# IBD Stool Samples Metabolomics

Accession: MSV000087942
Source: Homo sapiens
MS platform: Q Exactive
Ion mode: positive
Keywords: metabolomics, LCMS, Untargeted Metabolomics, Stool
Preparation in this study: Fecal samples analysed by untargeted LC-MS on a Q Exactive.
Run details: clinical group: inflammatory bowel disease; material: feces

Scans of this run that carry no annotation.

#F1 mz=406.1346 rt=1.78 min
- 180.0739; 126
- 179.0706; 999
- 137.0602; 464

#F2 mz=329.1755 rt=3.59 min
- 329.1752; 999
- 316.0584; 261
- 229.0865; 227
- 175.0762; 104
- 169.0651; 123
- 147.0446; 212
- 139.1121; 107
- 121.1015; 150
- 105.0704; 113
- 95.0857; 107

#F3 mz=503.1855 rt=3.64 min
- 379.1045; 244
- 378.1011; 999
- 206.0816; 117
- 166.0867; 75
- 162.0915; 78

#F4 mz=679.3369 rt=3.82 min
- 317.1865; 175
- 301.1553; 168
- 291.1708; 94
- 264.0875; 129
- 220.0969; 93
- 204.1027; 87
- 193.1058; 117
- 192.1024; 999
- 166.0866; 155
- 124.0761; 113

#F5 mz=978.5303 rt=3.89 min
- 426.3213; 43
- 409.3156; 68
- 408.3122; 203
- 392.3181; 46
- 374.2781; 49
- 373.2747; 322
- 357.2794; 84
- 356.2673; 243
- 355.2637; 999
- 91.8900; 95

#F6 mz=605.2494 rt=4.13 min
- 480.1666; 155
- 330.0980; 245
- 289.1548; 645
- 229.1333; 101
- 183.0296; 135
- 180.1021; 174
- 166.0866; 999
- 164.9208; 135
- 148.0762; 152
- 91.8886; 142

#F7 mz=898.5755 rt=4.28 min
- 489.2362; 87
- 453.2591; 51
- 426.3221; 119
- 374.2773; 146
- 373.2740; 611
- 356.2669; 237
- 355.2635; 999
- 337.2529; 72
- 82.9451; 143
- 80.9481; 330

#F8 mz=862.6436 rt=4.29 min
- 840.6754; 77
- 532.4990; 81
- 455.3571; 237
- 454.3532; 999
- 454.2633; 86
- 453.2594; 329
- 399.3252; 80
- 356.2675; 90
- 355.2640; 136
- 235.1998; 65

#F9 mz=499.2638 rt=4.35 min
- 454.2621; 264
- 453.2593; 999
- 453.2289; 69
- 446.2938; 41
- 435.2476; 50
- 325.2532; 43
- 91.8894; 127

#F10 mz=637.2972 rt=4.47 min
- 348.1374; 42
- 347.1347; 262
- 336.1376; 175
- 335.1346; 999
- 313.1526; 248
- 225.0695; 81
- 224.0660; 962
- 212.0664; 151
- 211.0585; 108
- 210.0508; 73

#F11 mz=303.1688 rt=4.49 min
- 303.1711; 55
- 287.2030; 51
- 181.1055; 147
- 180.1023; 999
- 124.0760; 234
- 97.0650; 46
- 95.0857; 41
- 90.9768; 161

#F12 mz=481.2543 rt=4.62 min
- 472.2715; 64
- 471.6585; 70
- 436.2525; 287
- 435.2488; 999
- 359.2328; 64
- 351.2557; 69
- 299.1394; 68
- 216.2253; 64
- 193.8816; 75
- 90.9767; 746

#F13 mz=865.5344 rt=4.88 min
- 473.2408; 142
- 82.9451; 121
- 80.9481; 999

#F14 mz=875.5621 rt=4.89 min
- 869.5972; 53
- 794.4104; 59
- 691.2213; 54
- 658.4360; 56
- 438.2669; 203
- 437.2644; 999
- 379.3418; 53
- 299.2594; 44
- 90.9768; 224
- 90.0104; 44

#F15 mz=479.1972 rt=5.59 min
- 344.2257; 219
- 343.2224; 999
- 308.2950; 164

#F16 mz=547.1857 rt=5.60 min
- 411.2103; 89
- 344.2259; 223
- 343.2224; 999
- 341.4080; 70
- 339.6786; 62
- 297.2881; 73
- 231.0967; 71
- 91.8888; 66
- 90.9768; 91
- 80.9482; 103

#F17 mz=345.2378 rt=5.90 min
- 345.2380; 999
- 119.0858; 21
- 91.8902; 8
- 76.0396; 7

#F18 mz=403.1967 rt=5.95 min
- 346.2411; 199
- 345.2379; 999
- 242.2966; 41
- 149.0235; 79
- 125.0967; 96
- 93.0886; 41
- 91.8887; 48
- 80.9481; 160

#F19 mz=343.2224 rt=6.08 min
- 343.2224; 999
- 163.0756; 48
- 154.1686; 26
- 105.0338; 36
- 91.8900; 33
- 90.9767; 87
- 89.0599; 50
- 82.9451; 49
- 80.9480; 150
- 79.9088; 27

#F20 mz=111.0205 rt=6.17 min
- 98.0075; 231
- 97.0097; 603
- 96.0094; 62
- 89.0021; 342
- 88.0044; 999
- 87.0042; 449
- 82.0653; 42
- 70.0655; 183
- 69.0451; 50
- 58.0657; 41

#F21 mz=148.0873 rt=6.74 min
- 148.0873; 774
- 123.9648; 104
- 122.0718; 272
- 121.0287; 126
- 109.0763; 103
- 108.0684; 249
- 107.0605; 263
- 80.9481; 121
- 67.0295; 999
- 66.0343; 179

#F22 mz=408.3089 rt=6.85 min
- 266.1730; 230
- 250.1779; 663
- 221.1752; 197
- 192.1364; 94
- 178.1206; 144
- 164.1049; 132
- 150.0893; 152
- 136.0736; 89
- 94.0265; 224
- 81.0187; 999

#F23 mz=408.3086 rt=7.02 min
- 266.1730; 107
- 250.1779; 667
- 221.1751; 192
- 206.1520; 120
- 178.1207; 115
- 164.1048; 115
- 150.0892; 169
- 108.0422; 125
- 94.0264; 328
- 81.0187; 999

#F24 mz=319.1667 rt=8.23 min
- 319.1668; 999
- 303.1418; 48
- 254.3051; 36
- 252.8766; 142
- 184.9799; 53
- 184.8894; 884
- 182.8954; 49
- 156.0667; 36
- 90.9767; 111

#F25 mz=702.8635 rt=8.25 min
- 362.9267; 124
- 226.9517; 999
- 158.9643; 519
- 90.9767; 463

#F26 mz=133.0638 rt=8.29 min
- 133.0639; 102
- 119.9574; 64
- 118.9676; 50
- 117.9598; 369
- 99.0062; 100
- 98.0074; 636
- 91.0006; 46
- 90.0009; 170
- 89.0021; 999
- 88.0044; 64

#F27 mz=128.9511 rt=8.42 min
- 113.9639; 577
- 111.9685; 40
- 96.0094; 96
- 87.0041; 999
- 86.0065; 67
- 77.9990; 99

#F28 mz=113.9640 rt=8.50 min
- 100.0245; 47
- 96.0809; 46
- 91.0011; 54
- 90.9478; 97
- 80.0347; 220
- 72.9375; 229
- 72.0811; 116
- 72.0283; 161
- 71.0295; 999
- 67.0295; 43
